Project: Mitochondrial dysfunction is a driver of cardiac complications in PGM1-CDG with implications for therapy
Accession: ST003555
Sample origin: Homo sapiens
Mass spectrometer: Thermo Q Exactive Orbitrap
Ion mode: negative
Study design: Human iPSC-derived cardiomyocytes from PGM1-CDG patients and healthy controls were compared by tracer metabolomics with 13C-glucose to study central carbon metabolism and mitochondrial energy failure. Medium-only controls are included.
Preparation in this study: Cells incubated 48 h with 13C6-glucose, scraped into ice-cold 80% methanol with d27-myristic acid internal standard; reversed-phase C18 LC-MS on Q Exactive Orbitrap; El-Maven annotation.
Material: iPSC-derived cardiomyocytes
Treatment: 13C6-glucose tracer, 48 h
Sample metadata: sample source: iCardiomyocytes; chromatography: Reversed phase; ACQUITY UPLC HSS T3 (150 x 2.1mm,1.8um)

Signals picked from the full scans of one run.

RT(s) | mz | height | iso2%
1862 | 384.173 | 4.5e5 | -
1863 | 339.301 | 2.3e6 | -
1864 | 424.343 | 1.3e6 | -
1864 | 323.153 | 1.0e6 | -
1865 | 299.258 | 6.1e5 | -
1865 | 454.365 | 5.9e5 | -
1865 | 378.337 | 7.7e6 | 3
1865 | 415.317 | 5.1e6 | 3
1865 | 355.296 | 3.9e6 | -
1865 | 394.344 | 6.4e5 | -
1866 | 141.092 | 2.4e6 | -
1866 | 414.314 | 1.6e6 | -
1866 | 415.354 | 8.2e5 | -
1866 | 443.349 | 5.5e5 | -
1866 | 416.311 | 4.9e5 | -
1866 | 383.174 | 3.9e6 | -
1867 | 171.103 | 8.3e5 | -
1868 | 481.401 | 1.0e6 | -
1869 | 125.097 | 5.4e5 | -
1869 | 425.302 | 4.7e5 | -
1869 | 806.733 | 4.7e5 | -
1871 | 254.249 | 3.6e6 | -
1871 | 759.664 | 1.6e6 | 11
1871 | 314.269 | 8.7e5 | -
1871 | 578.491 | 6.4e5 | -
1871 | 773.679 | 5.8e5 | -
1872 | 253.217 | 7.6e6 | -
1873 | 130.944 | 1.2e7 | -
1873 | 439.318 | 1.5e6 | -
1875 | 454.354 | 6.8e5 | -
1876 | 447.344 | 8.0e5 | -
1876 | 130.944 | 1.0e7 | -
1876 | 556.386 | 1.4e6 | -
1876 | 411.322 | 7.7e5 | -
1877 | 254.220 | 1.3e6 | -
1879 | 395.364 | 1.5e6 | -
1879 | 431.341 | 9.6e5 | 31
1879 | 269.259 | 4.9e5 | -
1879 | 455.385 | 9.9e6 | 4
1879 | 238.217 | 7.8e5 | -
1880 | 341.280 | 6.4e5 | -
1880 | 556.434 | 6.3e5 | -
1880 | 532.389 | 5.9e5 | 31
1881 | 130.944 | 1.1e7 | -
1881 | 220.207 | 6.2e5 | -
1881 | 387.322 | 6.1e6 | 2
1881 | 327.301 | 6.8e5 | -
1881 | 363.277 | 4.8e5 | -
1882 | 270.399 | 2.0e6 | -
1882 | 267.244 | 1.9e6 | -
1882 | 269.393 | 6.3e5 | -
1883 | 433.320 | 5.1e5 | -
1886 | 346.286 | 7.9e5 | -
1886 | 170.119 | 2.5e6 | -
1886 | 394.352 | 6.8e5 | -
1886 | 393.294 | 4.7e5 | -
1887 | 467.349 | 9.7e5 | -
1887 | 475.354 | 5.0e5 | -
1887 | 172.966 | 4.6e5 | -
1887 | 196.171 | 5.7e5 | -
1888 | 462.333 | 6.8e6 | 4
1888 | 402.312 | 4.2e6 | 3
1888 | 469.438 | 6.0e5 | -
1888 | 241.217 | 5.1e6 | -
1888 | 386.290 | 1.1e6 | -
1888 | 407.327 | 9.5e5 | -
1888 | 438.289 | 5.2e5 | 33
1888 | 518.370 | 4.6e5 | -
1889 | 369.275 | 1.4e6 | -
1890 | 498.355 | 4.4e5 | -
1891 | 326.269 | 1.7e6 | -
1891 | 425.338 | 1.0e6 | -
1891 | 346.285 | 8.4e5 | -
1891 | 130.944 | 9.7e6 | -
1893 | 303.232 | 2.3e6 | 7
1893 | 337.285 | 2.5e6 | -
1894 | 335.270 | 1.6e6 | -
1894 | 346.285 | 8.3e5 | -
1894 | 457.364 | 2.4e6 | -
1895 | 469.365 | 2.1e6 | -
1895 | 283.239 | 1.3e6 | -
1895 | 414.333 | 1.1e6 | -
1895 | 409.343 | 5.8e5 | -
1895 | 354.312 | 5.8e5 | -
1896 | 481.401 | 1.5e6 | -
1897 | 484.376 | 5.9e5 | -
1898 | 279.232 | 1.4e7 | 2
1898 | 114.092 | 1.6e6 | -
1898 | 611.508 | 5.1e5 | -
1901 | 471.380 | 4.7e5 | -
1903 | 459.380 | 9.0e5 | -
1904 | 695.311 | 8.0e6 | 9
1904 | 413.290 | 1.4e6 | -
1904 | 254.371 | 5.0e6 | -
1905 | 130.944 | 1.0e7 | -
1906 | 115.921 | 1.4e7 | -
1906 | 279.243 | 1.0e6 | -
1906 | 346.286 | 9.1e5 | -
1906 | 447.344 | 5.1e5 | -
1906 | 528.274 | 4.4e5 | -
1909 | 354.264 | 4.7e5 | -
1909 | 355.296 | 4.2e6 | -
1909 | 415.317 | 1.3e6 | -
1912 | 158.119 | 7.5e6 | -
1912 | 441.370 | 1.1e6 | -
1912 | 381.348 | 1.4e6 | -
1912 | 346.286 | 9.6e5 | -
1913 | 267.233 | 7.5e5 | -
1913 | 487.375 | 9.5e5 | -
1915 | 314.269 | 4.9e5 | -
1915 | 329.248 | 7.3e5 | -
1915 | 159.122 | 6.6e5 | -
1916 | 346.286 | 1.1e6 | -
1916 | 419.319 | 4.6e5 | -
1917 | 486.391 | 9.6e5 | -
1917 | 455.422 | 7.0e5 | -
1917 | 426.370 | 5.5e5 | -
1918 | 457.401 | 2.2e6 | -
1919 | 331.266 | 7.9e6 | 2
1919 | 285.421 | 1.4e6 | -
1919 | 286.427 | 4.2e6 | -
1919 | 108.996 | 1.9e6 | -
1919 | 346.286 | 1.0e6 | -
1920 | 393.348 | 3.0e6 | -
1920 | 453.370 | 1.2e6 | -
1920 | 393.285 | 8.2e5 | -
1920 | 583.353 | 1.1e6 | -
1921 | 439.318 | 2.1e6 | -
1922 | 346.285 | 1.1e6 | -
1922 | 328.285 | 4.4e5 | -
1922 | 473.360 | 6.3e5 | -
1922 | 427.354 | 5.0e5 | -
1923 | 337.321 | 4.6e6 | -
1923 | 254.371 | 3.9e6 | -
1923 | 397.343 | 8.9e5 | -
1926 | 254.371 | 3.6e6 | -
1927 | 587.508 | 8.9e6 | 7
1927 | 367.243 | 1.8e6 | -
1927 | 337.235 | 1.8e6 | -
1927 | 701.593 | 1.7e6 | -
1927 | 315.253 | 1.6e6 | -
1927 | 414.358 | 9.1e5 | -
1927 | 511.473 | 8.7e6 | 6
1927 | 601.523 | 2.8e6 | 7
1927 | 533.455 | 9.0e5 | -
1927 | 443.385 | 8.6e5 | -
1927 | 301.238 | 8.2e5 | -
1928 | 381.259 | 7.0e5 | 42
1928 | 499.331 | 9.8e5 | 32
1928 | 255.223 | 8.6e5 | -
1928 | 369.240 | 6.3e5 | -
1928 | 558.402 | 4.9e5 | -
1929 | 255.240 | 1.7e6 | -
1930 | 526.459 | 7.8e5 | -
1931 | 523.376 | 1.5e6 | -
1932 | 885.545 | 1.1e6 | -
1932 | 425.338 | 9.0e5 | -
1932 | 539.370 | 5.2e5 | -
1932 | 572.436 | 4.8e5 | -
1932 | 524.379 | 4.5e5 | -
1932 | 213.074 | 4.4e5 | -
1934 | 532.386 | 1.0e6 | -
1934 | 326.269 | 9.2e5 | -
1935 | 886.549 | 6.2e5 | -
1936 | 257.239 | 2.0e6 | -
1936 | 305.248 | 9.5e5 | -
1941 | 432.384 | 1.1e6 | -
1941 | 568.506 | 4.4e5 | -
1942 | 115.921 | 1.6e7 | -
1943 | 456.389 | 1.2e6 | -
1943 | 417.333 | 7.6e5 | 32
1944 | 130.944 | 8.9e6 | -
1944 | 339.301 | 8.1e5 | -
1946 | 531.475 | 6.1e5 | -
1946 | 536.444 | 5.9e5 | -
1947 | 130.944 | 1.0e7 | -
1947 | 254.371 | 3.2e6 | -
1947 | 469.438 | 5.7e5 | -
1947 | 613.523 | 8.7e5 | -
1947 | 433.356 | 7.1e5 | -
1947 | 473.396 | 5.5e5 | -
1948 | 457.401 | 9.9e6 | 5
1948 | 346.285 | 9.9e5 | -
1948 | 299.270 | 8.2e5 | -
1948 | 325.322 | 6.7e5 | -
1949 | 469.401 | 1.9e6 | -
1949 | 341.316 | 1.4e6 | -
1950 | 401.338 | 2.1e6 | -
1951 | 130.944 | 9.6e6 | -
1952 | 378.337 | 1.4e6 | -
1952 | 438.359 | 4.2e6 | 4
1953 | 506.379 | 1.4e6 | -
1953 | 455.422 | 1.2e6 | -
1953 | 463.328 | 1.1e6 | -
1953 | 534.464 | 1.0e6 | -
1953 | 389.290 | 5.4e5 | -
1953 | 487.375 | 7.3e5 | -
1954 | 353.316 | 4.8e6 | -
1955 | 329.199 | 5.6e5 | -
1956 | 415.306 | 1.5e6 | -
